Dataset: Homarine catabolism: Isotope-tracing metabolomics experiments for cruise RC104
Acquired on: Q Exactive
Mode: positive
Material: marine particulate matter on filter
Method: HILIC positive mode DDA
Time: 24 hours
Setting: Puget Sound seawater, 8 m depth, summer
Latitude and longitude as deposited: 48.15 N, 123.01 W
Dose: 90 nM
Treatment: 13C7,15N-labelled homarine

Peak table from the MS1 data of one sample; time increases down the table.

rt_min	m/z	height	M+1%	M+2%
18.66	215.146	7.1e3	-	-
18.66	139.007	6.6e3	-	-
18.69	169.095	1.8e4	-	-
18.69	191.103	1.1e4	-	-
18.71	129.102	8.3e3	-	-
18.71	290.269	6.9e3	-	-
18.71	184.920	6.7e3	-	-
18.73	237.001	1.7e4	-	-
18.73	319.930	8.2e3	-	-
18.73	166.050	7.1e3	-	-
18.73	368.866	6.9e3	-	-
18.76	148.112	1.0e4	-	-
18.76	184.037	1.0e4	-	-
18.85	235.967	7.6e3	-	-
18.85	141.977	6.6e3	-	-
18.90	229.950	8.8e3	-	-
18.90	236.893	8.0e3	-	-
18.93	240.919	7.8e3	-	-
18.93	179.064	7.3e3	-	-
18.93	186.961	6.9e3	-	-
18.95	156.945	6.6e3	-	-
18.97	127.073	2.7e4	-	-
18.97	232.114	8.2e3	-	-
18.97	303.929	7.3e3	-	-
19.04	333.055	1.5e4	-	-
19.12	124.041	7.7e4	-	-
19.12	103.051	6.9e3	-	-
19.14	216.096	2.6e4	-	-
19.14	346.858	6.9e3	-	-
19.14	104.908	6.8e3	-	-
19.16	94.547	8.9e3	-	-
19.16	436.342	8.2e3	-	-
19.16	102.067	6.8e3	-	-
19.16	177.976	6.8e3	-	-
19.18	189.970	7.8e3	-	-
19.18	151.096	7.5e3	-	-
19.21	297.960	1.4e4	-	-
19.21	163.029	6.8e3	-	-
19.23	184.037	9.0e3	-	-
19.23	211.108	8.3e3	-	-
19.23	308.930	6.7e3	-	-
19.26	375.116	1.0e4	-	-
19.26	102.536	7.3e3	-	-
19.28	162.128	7.1e3	-	-
19.31	74.101	7.3e3	-	-
19.33	101.079	8.2e3	-	-
19.33	313.000	7.0e3	-	-
19.35	90.055	9.5e3	-	-
19.37	124.041	7.8e4	-	-
19.37	148.112	1.3e4	-	-
19.37	112.076	7.2e3	-	-
19.37	100.051	6.9e3	-	-
19.40	77.039	1.1e4	-	-
19.40	166.071	7.3e3	-	-
19.42	197.972	1.3e4	-	-
19.42	214.901	7.4e3	-	-
19.42	131.101	6.7e3	-	-
19.42	173.201	6.6e3	-	-
19.44	219.083	2.2e4	-	-
19.44	123.049	9.9e3	-	-
19.44	237.081	8.8e3	-	-
19.44	114.559	8.0e3	-	-
19.44	361.919	7.1e3	-	-
19.44	82.538	6.6e3	-	-
19.47	254.092	2.1e4	-	-
19.47	146.092	8.3e3	-	-
19.47	255.953	7.5e3	-	-
19.47	228.951	7.3e3	-	-
19.47	375.925	7.0e3	-	-
19.49	238.115	1.0e4	-	-
19.49	201.135	9.7e3	-	-
19.49	180.136	8.4e3	-	-
19.49	235.098	7.0e3	-	-
19.51	219.109	2.5e4	-	-
19.51	129.114	2.4e4	-	-
19.51	158.092	1.7e4	-	-
19.51	181.133	1.6e4	-	-
19.51	319.030	8.0e3	-	-
19.51	193.134	6.7e3	-	-
19.54	197.101	3.9e4	-	-
19.54	112.087	2.4e4	-	-
19.54	173.103	1.1e4	-	-
19.54	221.023	6.7e3	-	-
19.56	176.116	5.9e4	11	14
19.56	116.071	2.4e4	-	-
19.56	276.074	1.2e4	-	-
19.56	368.867	7.6e3	-	-
19.56	76.076	7.5e3	-	-
19.56	381.868	6.8e3	-	-
19.59	182.130	1.3e4	-	-
19.59	107.967	8.4e3	-	-
19.59	124.038	7.0e3	-	-
19.59	244.191	6.8e3	-	-
19.61	273.960	8.0e3	-	-
19.61	243.207	7.4e3	-	-
19.68	109.101	9.0e3	-	-
19.70	242.914	7.2e3	-	-
19.73	124.041	8.0e4	-	-
19.73	94.046	7.1e4	-	-
19.75	151.131	9.0e3	-	-
